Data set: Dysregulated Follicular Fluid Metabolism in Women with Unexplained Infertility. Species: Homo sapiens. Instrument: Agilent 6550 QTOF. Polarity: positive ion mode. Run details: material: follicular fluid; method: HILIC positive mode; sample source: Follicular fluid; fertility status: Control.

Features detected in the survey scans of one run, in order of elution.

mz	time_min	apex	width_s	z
316.318	1.12	2.8e4	8	-
390.292	1.12	2.7e4	8	-
392.309	1.12	2.4e4	11	-
397.207	1.12	2.2e4	20	-
768.530	1.12	1.7e4	8	-
360.235	1.12	1.3e4	11	-
257.133	1.12	9.2e3	11	-
437.191	1.16	2.3e6	11	1
415.209	1.16	1.8e6	11	1
453.164	1.16	1.3e6	11	1
511.314	1.16	6.0e5	8	1
274.272	1.16	5.5e5	11	1
119.084	1.16	3.9e5	11	1
303.175	1.16	2.1e5	11	1
432.235	1.16	2.0e5	11	1
302.303	1.16	1.7e5	20	-
130.157	1.16	1.6e5	18	1
330.334	1.16	1.6e5	11	-
516.292	1.16	1.4e5	8	1
459.245	1.16	1.1e5	24	-
358.364	1.16	9.7e4	11	-
530.306	1.16	8.6e4	12	1
259.149	1.16	8.4e4	12	1
359.269	1.16	7.5e4	8	1
246.240	1.16	7.2e4	30	1
273.165	1.16	5.7e4	11	-
317.191	1.16	5.7e4	11	-
473.262	1.16	5.2e4	12	1
460.256	1.16	4.1e4	15	-
488.296	1.16	4.1e4	12	-
281.193	1.16	4.0e4	8	1
272.183	1.16	3.6e4	19	-
230.245	1.16	3.2e4	20	-
281.136	1.16	3.1e4	8	-
135.079	1.16	2.9e4	8	-
489.330	1.16	2.7e4	8	-
356.349	1.16	2.6e4	11	-
406.060	1.16	2.5e4	12	-
333.185	1.16	2.4e4	12	-
471.320	1.16	2.2e4	8	-
258.276	1.16	2.0e4	11	-
384.078	1.16	1.8e4	8	-
148.110	1.16	1.8e4	23	-
446.249	1.16	1.8e4	12	-
295.116	1.16	1.7e4	8	-
115.053	1.16	1.5e4	11	-
384.769	1.16	1.4e4	11	-
105.068	1.16	1.3e4	8	-
476.301	1.16	1.2e4	15	1
286.307	1.16	1.0e4	11	-
520.326	1.16	9.3e3	27	-
408.302	1.16	8.8e3	15	-
245.134	1.20	4.0e5	12	1
289.160	1.20	3.3e5	12	1
275.144	1.20	1.8e5	15	1
527.287	1.20	9.2e4	12	1
382.412	1.20	5.7e4	12	1
267.178	1.20	5.2e4	12	1
114.090	1.20	4.4e4	19	1
253.162	1.20	3.2e4	15	1
301.114	1.20	3.1e4	15	-
116.106	1.20	3.0e4	23	-
243.181	1.20	2.8e4	12	1
223.152	1.20	2.1e4	12	-
248.219	1.20	2.0e4	27	-
346.219	1.20	1.9e4	12	-
363.200	1.20	1.6e4	12	-
319.167	1.20	1.6e4	12	-
315.222	1.20	1.5e4	15	-
291.118	1.20	1.5e4	15	-
218.171	1.20	1.4e4	58	-
147.100	1.20	1.3e4	12	-
157.142	1.20	1.3e4	23	-
103.074	1.20	1.2e4	12	-
448.252	1.20	1.2e4	10	-
311.209	1.20	1.1e4	12	-
370.412	1.20	1.1e4	12	-
388.250	1.20	1.0e4	15	-
515.307	1.20	1.0e4	12	-
212.184	1.20	9.5e3	10	-
349.180	1.20	8.9e3	18	-
284.204	1.20	8.8e3	12	-
283.173	1.20	8.6e3	26	-
519.291	1.20	8.6e3	10	-
344.224	1.20	8.4e3	16	-
231.119	1.25	5.1e5	16	1
209.136	1.25	3.5e4	15	-
100.075	1.25	3.0e4	16	-
133.084	1.25	2.6e4	19	-
239.146	1.25	2.4e4	20	1
201.107	1.25	2.0e4	13	-
143.152	1.25	1.9e4	59	-
247.092	1.25	1.8e4	13	-
185.128	1.25	1.4e4	14	-
181.024	1.25	1.2e4	13	-
290.266	1.25	9.9e3	46	-
391.196	1.25	8.4e3	23	-
217.103	1.32	3.1e5	18	1
187.092	1.32	7.1e4	16	1
261.128	1.32	6.2e4	20	1
